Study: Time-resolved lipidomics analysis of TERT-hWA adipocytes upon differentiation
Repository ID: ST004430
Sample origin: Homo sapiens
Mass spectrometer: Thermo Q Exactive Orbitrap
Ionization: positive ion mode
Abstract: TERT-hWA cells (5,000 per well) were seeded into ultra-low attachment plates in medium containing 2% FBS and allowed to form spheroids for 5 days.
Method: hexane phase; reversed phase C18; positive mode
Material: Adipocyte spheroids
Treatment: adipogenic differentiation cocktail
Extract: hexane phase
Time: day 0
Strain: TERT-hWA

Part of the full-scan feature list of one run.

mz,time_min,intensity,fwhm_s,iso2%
396.333,1.98,5.8e4,16,-
284.838,1.98,3.2e4,67,-
365.816,1.98,2.6e4,73,-
466.740,1.98,2.4e4,62,-
570.423,2.02,1.3e5,19,-
386.291,2.02,1.1e5,16,-
404.820,2.02,4.6e4,166,-
277.216,2.07,1.2e5,14,-
275.237,2.07,4.8e4,16,-
766.532,2.07,4.8e4,16,-
372.311,2.07,4.6e4,19,-
338.306,2.07,4.3e4,57,-
444.333,2.07,4.2e4,22,-
520.396,2.07,3.4e4,11,-
810.559,2.07,2.6e4,11,-
292.257,2.07,2.3e4,14,-
526.396,2.11,1.8e5,19,-
322.296,2.11,1.3e5,22,-
722.506,2.11,8.1e4,16,-
394.259,2.11,5.9e4,14,-
309.283,2.11,4.0e4,33,-
391.108,2.11,3.0e4,35,-
338.269,2.11,2.3e4,19,-
332.331,2.16,9.0e4,16,-
390.799,2.16,2.6e4,75,-
323.190,2.16,2.4e4,51,-
458.787,2.16,2.2e4,24,-
273.139,2.16,2.0e4,14,-
678.480,2.20,1.6e5,16,-
264.254,2.20,1.5e5,35,-
390.285,2.20,1.5e5,11,-
362.254,2.20,8.0e4,19,-
367.210,2.20,6.2e4,30,-
466.375,2.20,4.6e4,22,-
406.139,2.20,2.3e4,19,-
308.207,2.20,2.2e4,27,-
394.317,2.25,2.1e5,19,-
368.280,2.25,2.1e5,11,-
261.243,2.25,1.6e5,22,-
258.279,2.25,1.4e5,22,-
340.249,2.25,1.3e5,11,-
434.170,2.25,1.3e5,27,-
278.269,2.25,8.3e4,24,-
389.112,2.25,7.8e4,24,-
374.290,2.25,7.2e4,16,-
267.160,2.25,6.1e4,24,-
293.174,2.25,5.3e4,22,-
271.191,2.25,4.8e4,16,-
253.216,2.25,4.4e4,62,-
283.226,2.25,3.7e4,121,-
298.275,2.25,3.6e4,22,-
411.094,2.25,3.4e4,27,-
350.254,2.25,2.0e4,22,-
353.194,2.29,1.9e5,11,-
422.348,2.29,1.1e5,19,-
376.285,2.29,7.0e4,22,-
362.866,2.29,4.9e4,142,-
529.383,2.29,4.1e4,16,-
353.209,2.29,3.3e4,11,-
313.216,2.29,3.1e4,11,-
258.243,2.29,2.4e4,16,-
269.248,2.34,1.9e5,21,-
314.306,2.34,1.7e5,21,-
350.291,2.34,7.9e4,19,-
507.370,2.34,4.8e4,13,-
279.196,2.34,3.9e4,22,-
498.401,2.34,3.3e4,16,-
355.246,2.34,2.9e4,13,-
488.799,2.34,2.8e4,126,-
336.238,2.34,2.0e4,35,-
420.260,2.38,1.2e5,11,-
378.322,2.38,1.2e5,24,-
485.357,2.38,8.2e4,13,-
348.826,2.38,8.1e4,416,-
444.287,2.38,2.6e4,27,-
473.346,2.38,2.6e4,11,-
460.784,2.38,2.1e4,67,-
283.175,2.38,2.1e4,32,-
343.304,2.38,1.9e4,35,-
530.406,2.43,1.1e5,16,-
463.343,2.43,8.6e4,13,-
378.286,2.43,8.0e4,19,-
429.319,2.43,6.8e4,19,-
628.464,2.43,6.6e4,11,-
269.190,2.43,5.8e4,13,-
318.264,2.43,5.6e4,16,-
507.331,2.43,4.5e4,13,-
407.337,2.43,3.8e4,13,-
300.822,2.43,2.9e4,105,-
454.375,2.43,2.7e4,30,-
260.150,2.43,2.1e4,29,-
441.332,2.47,1.1e5,13,-
323.222,2.47,8.4e4,13,-
386.290,2.47,4.6e4,11,-
414.869,2.47,3.7e4,142,-
410.348,2.47,3.1e4,11,-
374.327,2.47,2.6e4,75,-
310.274,2.47,2.5e4,41,-
481.357,2.47,2.4e4,51,-
287.222,2.51,1.8e5,30,-
419.317,2.51,1.2e5,13,-
584.438,2.51,8.8e4,13,-
820.600,2.51,8.2e4,16,-
463.304,2.51,6.1e4,16,-
293.248,2.51,5.7e4,40,-
385.293,2.51,5.2e4,13,-
294.879,2.51,2.6e4,73,-
366.322,2.51,2.5e4,19,-
267.232,2.51,2.5e4,118,-
325.273,2.51,2.2e4,19,-
379.253,2.51,2.2e4,16,-
540.412,2.56,1.4e5,13,-
397.295,2.56,1.4e5,16,-
309.204,2.56,1.2e5,16,-
419.277,2.56,8.5e4,16,-
327.382,2.56,4.8e4,88,-
368.316,2.56,4.6e4,22,-
271.154,2.56,2.8e4,13,-
273.224,2.56,2.5e4,13,-
370.332,2.56,2.1e4,19,-
776.574,2.61,1.6e5,13,-
288.922,2.61,1.1e5,252,-
291.232,2.61,6.8e4,13,-
311.221,2.61,6.7e4,16,-
305.211,2.61,6.6e4,14,-
341.267,2.61,6.3e4,19,-
353.268,2.61,6.2e4,19,-
396.312,2.61,4.6e4,11,-
334.837,2.61,3.9e4,153,-
350.306,2.61,3.6e4,70,-
436.798,2.61,2.3e4,35,-
306.191,2.61,2.1e4,43,-
375.251,2.65,1.0e5,19,-
289.238,2.65,8.2e4,11,-
306.264,2.65,6.7e4,16,-
334.295,2.65,6.5e4,30,-
265.180,2.65,5.3e4,38,-
302.269,2.65,2.7e4,43,-
360.230,2.69,2.1e5,11,-
496.385,2.69,1.9e5,13,-
285.243,2.69,7.4e4,27,-
352.249,2.69,5.7e4,16,-
307.191,2.69,5.5e4,27,-
298.347,2.69,4.2e4,150,-
560.417,2.69,3.0e4,11,-
746.564,2.69,2.8e4,67,-
298.246,2.69,2.4e4,27,-
321.206,2.69,2.0e4,13,-
312.363,2.74,2.3e5,104,-
284.332,2.74,2.1e5,40,-
702.537,2.74,4.9e4,99,-
269.075,2.74,4.0e4,139,-
307.225,2.74,2.9e4,30,-
323.190,2.74,2.2e4,24,-
280.891,2.74,2.1e4,27,-
452.359,2.78,2.0e5,11,-
342.301,2.78,8.5e4,118,-
299.222,2.78,5.5e4,11,-
516.390,2.78,4.5e4,22,-
482.856,2.78,3.4e4,131,-
310.223,2.78,2.8e4,121,-
423.294,2.78,2.3e4,16,-
472.364,2.83,6.3e4,19,-
305.246,2.83,5.3e4,35,-
482.370,2.83,4.1e4,16,-
309.242,2.83,2.3e4,22,-
428.338,2.88,5.4e4,22,-
438.344,2.88,4.1e4,19,-
362.217,2.88,3.7e4,112,-
300.278,2.88,2.9e4,48,-
402.322,2.88,2.7e4,48,-
295.957,2.88,2.4e4,73,-
542.760,2.88,2.3e4,51,-
380.199,2.92,9.0e4,13,-
385.154,2.92,8.2e4,13,-
615.488,2.92,5.7e4,168,-
436.364,2.92,4.9e4,21,-
270.316,2.92,3.1e4,14,-
315.232,2.92,2.8e4,11,-
388.271,2.96,2.2e5,8,-
343.212,2.96,1.3e5,8,-
412.343,2.96,7.8e4,13,-
321.242,2.96,6.7e4,13,-
384.311,2.96,6.3e4,19,-
378.301,2.96,4.1e4,22,-
422.348,2.96,3.4e4,13,-
456.369,2.96,1.8e4,11,-
304.895,3.01,1.0e5,327,-
648.469,3.01,7.5e4,11,-
398.291,3.01,3.1e4,11,-
360.239,3.01,3.1e4,43,-
309.284,3.01,2.2e4,32,-
390.799,3.01,2.2e4,40,-
426.323,3.01,2.2e4,11,-
392.337,3.06,8.1e4,13,-
550.844,3.06,2.2e4,38,-
508.189,3.10,2.0e5,27,23
430.317,3.10,2.0e5,11,-
604.443,3.10,1.7e5,11,-
402.286,3.10,1.2e5,8,-
400.168,3.10,1.0e5,11,-
386.291,3.10,1.0e5,13,-
323.222,3.10,9.5e4,13,-
374.840,3.10,4.1e4,236,-
498.828,3.10,3.7e4,134,-
299.258,3.10,3.3e4,110,-
620.777,3.10,2.6e4,35,-
370.332,3.10,2.3e4,27,-
306.243,3.14,1.7e5,11,-
480.158,3.14,1.5e5,24,23
463.131,3.14,1.0e5,27,-
466.375,3.14,7.8e4,13,-
366.264,3.14,6.7e4,13,-
321.206,3.14,5.9e4,13,-
392.265,3.14,2.4e4,27,-
391.108,3.14,2.3e4,16,-
502.317,3.19,1.4e5,16,-
500.360,3.19,6.7e4,11,-
344.316,3.19,5.2e4,155,-
485.113,3.19,3.6e4,19,-
310.851,3.19,3.0e4,118,-
378.839,3.19,2.9e4,123,-
352.234,3.19,2.8e4,118,-
284.222,3.19,2.0e4,24,-
363.311,3.23,1.9e5,16,-
289.253,3.23,1.7e5,11,-
320.280,3.28,1.1e5,13,-
336.290,3.28,1.0e5,19,-
313.214,3.28,9.0e4,19,-
348.311,3.28,8.6e4,16,-
273.221,3.28,5.3e4,32,-
303.253,3.28,3.7e4,11,-
319.261,3.28,3.7e4,19,-
444.287,3.28,3.6e4,72,-
566.815,3.28,2.9e4,104,-
540.413,3.28,2.8e4,19,-
272.150,3.28,2.5e4,102,-
285.221,3.28,2.1e4,11,-
356.280,3.32,1.8e5,16,-
342.337,3.32,1.6e5,29,-
297.279,3.32,1.4e5,29,-
358.296,3.32,9.1e4,13,-
456.333,3.32,9.1e4,13,-
422.348,3.32,7.9e4,13,-
313.238,3.32,6.6e4,19,-
432.369,3.32,5.0e4,19,-
352.322,3.32,4.5e4,24,-
356.389,3.32,3.2e4,72,-
396.312,3.32,3.2e4,16,-
476.769,3.32,2.8e4,89,-
450.322,3.36,1.4e5,80,-
253.180,3.36,1.3e5,29,-
351.330,3.36,1.0e5,149,-
422.291,3.36,7.7e4,99,-
341.267,3.36,6.4e4,16,-
379.361,3.36,5.3e4,144,-
332.840,3.36,4.8e4,155,-
427.246,3.36,4.8e4,69,-
496.385,3.36,3.4e4,29,-
394.296,3.36,3.1e4,32,-
298.237,3.36,3.1e4,29,-
307.263,3.36,3.0e4,43,-
378.336,3.36,2.9e4,42,-
460.784,3.36,2.4e4,37,-
409.293,3.41,3.9e4,16,-
496.827,3.41,2.7e4,34,-
375.845,3.41,2.5e4,32,-
446.827,3.41,2.4e4,67,-
401.411,3.41,2.4e4,58,-
372.348,3.41,2.4e4,34,-
311.256,3.45,2.1e5,53,-
390.286,3.45,1.4e5,13,-
290.277,3.45,7.4e4,66,-
356.316,3.45,5.5e4,29,-
269.175,3.45,3.1e4,37,-
418.317,3.50,1.7e5,13,-
425.288,3.50,1.3e5,11,-
412.306,3.50,8.7e4,11,-
390.301,3.50,8.0e4,8,-
500.395,3.50,6.6e4,11,-
477.359,3.50,5.5e4,11,-
271.206,3.50,4.0e4,11,-
286.311,3.50,2.6e4,19,-
313.162,3.50,2.2e4,24,-
378.322,3.54,1.0e5,16,-
254.248,3.54,6.5e4,16,-
271.033,3.54,4.8e4,129,-
371.102,3.54,4.6e4,27,-
466.411,3.54,4.1e4,147,-
318.243,3.54,3.4e4,27,-
269.137,3.54,3.0e4,88,-
406.353,3.54,2.7e4,37,-
640.834,3.54,2.5e4,37,-
323.191,3.54,2.4e4,40,-
272.945,3.54,2.3e4,45,-
386.327,3.54,2.2e4,37,-
295.152,3.54,2.1e4,37,-
446.348,3.59,1.0e5,16,-
455.346,3.59,7.1e4,11,-
261.222,3.59,3.2e4,80,-
330.009,3.59,3.1e4,121,-
273.139,3.59,2.4e4,66,-
378.358,3.63,2.0e5,152,-
452.338,3.63,1.3e5,91,-
683.368,3.63,4.2e4,53,-
416.374,3.63,4.1e4,91,-
251.164,3.63,2.9e4,145,-
428.374,3.63,2.7e4,24,-
424.307,3.63,2.3e4,37,-
333.300,3.67,1.9e5,50,-
420.254,3.67,1.1e5,13,-
456.231,3.67,1.1e5,96,-
411.173,3.67,6.6e4,69,-
548.829,3.67,4.4e4,88,-
389.269,3.67,4.2e4,37,-
355.281,3.67,3.1e4,48,-
620.776,3.67,2.8e4,29,-
349.237,3.67,2.4e4,24,-
430.409,3.67,2.0e4,21,-
375.196,3.72,2.1e5,11,-
356.353,3.72,1.7e5,59,-
328.358,3.72,1.5e5,225,-
456.369,3.72,9.1e4,11,-
804.605,3.72,9.1e4,11,-
368.280,3.72,7.7e4,13,-
287.237,3.72,4.9e4,19,-
539.320,3.72,4.9e4,13,-
375.067,3.72,3.3e4,147,-
513.389,3.72,3.1e4,32,-
330.228,3.72,2.8e4,42,-
394.296,3.72,2.8e4,16,-
261.110,3.72,2.6e4,104,-
515.893,3.72,2.4e4,19,-
276.181,3.72,2.3e4,21,-
363.931,3.72,2.3e4,16,-
672.779,3.72,2.2e4,37,-
292.212,3.72,2.1e4,11,-
760.579,3.76,1.5e5,13,-
428.280,3.76,3.4e4,19,-
303.272,3.76,2.6e4,13,-
457.278,3.76,2.1e4,13,-
311.295,3.81,1.2e5,40,-
422.385,3.81,8.7e4,160,-
552.789,3.81,3.6e4,104,-
362.327,3.81,3.3e4,34,-
626.845,3.81,2.8e4,24,-
317.115,3.81,2.8e4,64,-
427.847,3.81,2.5e4,24,-
391.203,3.81,2.2e4,11,-
716.553,3.85,1.8e5,19,-
436.262,3.85,5.6e4,32,-
418.810,3.85,4.2e4,129,-
390.249,3.85,2.7e4,69,-
684.804,3.85,2.6e4,48,-
645.466,3.89,3.2e4,11,-
306.192,3.89,2.4e4,42,-
276.119,3.94,5.6e4,276,-
275.238,3.94,4.7e4,67,-
270.280,3.98,2.2e5,16,-
316.257,3.98,2.1e5,16,-
475.375,3.98,1.6e5,11,-
654.333,3.98,1.2e5,45,-
682.364,3.98,1.2e5,59,-
440.870,3.98,1.1e5,112,-
480.354,3.98,9.8e4,303,-
377.327,3.98,7.6e4,77,-
362.853,3.98,6.2e4,201,-
346.881,3.98,5.2e4,209,-
337.235,4.03,2.0e5,14,-
658.511,4.03,1.1e5,120,-
412.343,4.03,9.0e4,13,-
536.804,4.03,8.8e4,24,-
430.841,4.03,7.9e4,166,-
334.295,4.03,7.6e4,38,-
416.813,4.03,6.4e4,488,-
356.910,4.03,5.8e4,418,-
262.253,4.03,5.7e4,80,-
508.858,4.03,5.2e4,324,-
328.285,4.03,5.0e4,72,-
326.269,4.03,4.2e4,24,-
329.361,4.07,6.5e4,37,-
536.166,4.07,5.7e4,163,-
307.857,4.07,4.6e4,349,-
346.296,4.07,4.1e4,126,-
462.147,4.07,3.8e4,144,-
369.385,4.12,1.2e5,22,-
424.898,4.12,5.2e4,217,-
327.382,4.12,3.6e4,43,-
432.799,4.12,3.4e4,201,-
293.173,4.12,3.4e4,107,-
441.301,4.16,5.2e4,35,-
423.290,4.16,4.2e4,32,-
251.201,4.16,2.6e4,22,-
394.296,4.21,1.3e5,11,-
440.317,4.21,1.3e5,16,-
349.238,4.21,1.2e5,11,-
454.332,4.21,1.1e5,16,-
370.369,4.21,1.1e5,48,-
645.467,4.21,8.7e4,11,-
372.882,4.21,8.3e4,357,-
